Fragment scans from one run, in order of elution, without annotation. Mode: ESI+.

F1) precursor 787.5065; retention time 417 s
131.0831 (32), 155.0659 (37), 184.0720 (26), 197.0826 (36), 267.0566 (26), 293.2093 (29), 335.2593 (35), 353.2680 (25), 413.2313 (105), 431.2453 (162), 432.2520 (29), 432.2913 (28), 449.1960 (37), 449.2582 (637), 450.2592 (127), 451.2625 (32), 472.2724 (28), 785.4647 (999)

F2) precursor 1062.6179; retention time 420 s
141.0543 (293), 155.0687 (999), 173.1046 (296), 175.1160 (460), 349.1887 (304), 411.2357 (369), 425.2934 (293), 445.0148 (308), 456.0542 (293), 622.0406 (338), 707.4313 (296)

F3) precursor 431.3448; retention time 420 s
95.0830 (25), 107.0842 (23), 123.0799 (41), 135.0794 (26), 149.0936 (25), 151.0745 (999), 152.0770 (103), 165.0889 (41), 175.1096 (27), 176.0828 (30), 177.0905 (190), 178.0919 (36), 191.1058 (677), 192.1096 (71), 205.1208 (203), 255.2117 (56), 269.1934 (28), 273.2212 (57)

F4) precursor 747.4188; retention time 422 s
133.0989 (21), 153.0896 (17), 161.1351 (24), 189.0136 (15), 193.1150 (18), 211.1414 (17), 243.0817 (21), 285.0976 (21), 335.2593 (26), 340.1046 (19), 362.2043 (16), 409.1838 (15), 469.2040 (287), 470.2041 (58), 519.2894 (150), 520.2972 (58), 589.3447 (17), 747.4275 (999)

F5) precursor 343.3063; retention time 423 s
145.0971 (15), 147.0937 (29), 151.0358 (28), 160.0975 (101), 173.1068 (52), 187.1158 (18), 215.0719 (20), 217.0804 (13), 321.2098 (51), 339.2188 (182), 340.2283 (43), 343.3100 (999)

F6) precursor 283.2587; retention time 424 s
91.0535 (201), 93.0676 (607), 95.0846 (728), 97.0631 (414), 97.1003 (293), 107.0844 (999), 109.1006 (501), 111.0789 (302), 111.1159 (171), 121.1000 (918), 125.0956 (188), 135.1161 (599), 139.1096 (222), 149.1319 (494), 153.1263 (184), 163.1456 (174), 177.1641 (192), 191.1792 (170)

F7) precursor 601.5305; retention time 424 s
135.1157 (166), 139.1107 (154), 149.1317 (201), 153.1263 (164), 163.1474 (178), 167.1425 (141), 177.1632 (165), 181.1581 (160), 191.1784 (134), 195.1739 (134), 209.1897 (109), 213.1848 (92), 247.2417 (745), 248.2451 (159), 265.2523 (999), 266.2559 (198), 283.2627 (661), 284.2669 (140)

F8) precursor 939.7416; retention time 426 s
339.2202 (132), 340.2234 (29), 357.2310 (509), 358.2357 (90), 375.2421 (214), 376.2449 (40), 639.4869 (999), 640.4904 (376), 641.4935 (73)

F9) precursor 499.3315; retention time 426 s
187.0741 (33), 195.0957 (24), 317.2442 (125), 318.2519 (23), 335.2562 (999), 336.2593 (220), 337.2652 (31), 480.3212 (121), 481.3273 (500), 482.3327 (116), 483.3233 (26), 497.3510 (44)

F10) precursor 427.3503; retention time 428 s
95.0854 (24), 123.1167 (21), 137.0943 (64), 149.0939 (25), 151.0748 (29), 163.0736 (28), 165.0905 (999), 166.0933 (121), 191.1030 (27), 205.1219 (175), 321.2094 (26), 339.2198 (116), 340.2236 (33), 357.2302 (75)

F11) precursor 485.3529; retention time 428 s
107.0836 (93), 117.0771 (96), 158.0807 (128), 187.0316 (190), 201.1641 (132), 218.0625 (104), 275.2688 (104), 319.2571 (119), 321.2769 (999), 483.3541 (185)

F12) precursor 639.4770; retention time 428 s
321.2083 (75), 339.2202 (674), 340.2241 (123), 341.2337 (21), 357.2303 (999), 358.2368 (192), 359.2418 (26), 375.2408 (386), 376.2447 (79), 380.2467 (22), 639.4865 (93)

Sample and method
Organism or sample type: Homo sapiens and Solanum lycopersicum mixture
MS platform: maXis
Preparation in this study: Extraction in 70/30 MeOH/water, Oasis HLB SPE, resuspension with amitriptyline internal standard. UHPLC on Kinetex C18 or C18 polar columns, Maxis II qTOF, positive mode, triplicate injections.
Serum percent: 0
Extract: 70/30 methanol/water, SPE Oasis HLB
Material: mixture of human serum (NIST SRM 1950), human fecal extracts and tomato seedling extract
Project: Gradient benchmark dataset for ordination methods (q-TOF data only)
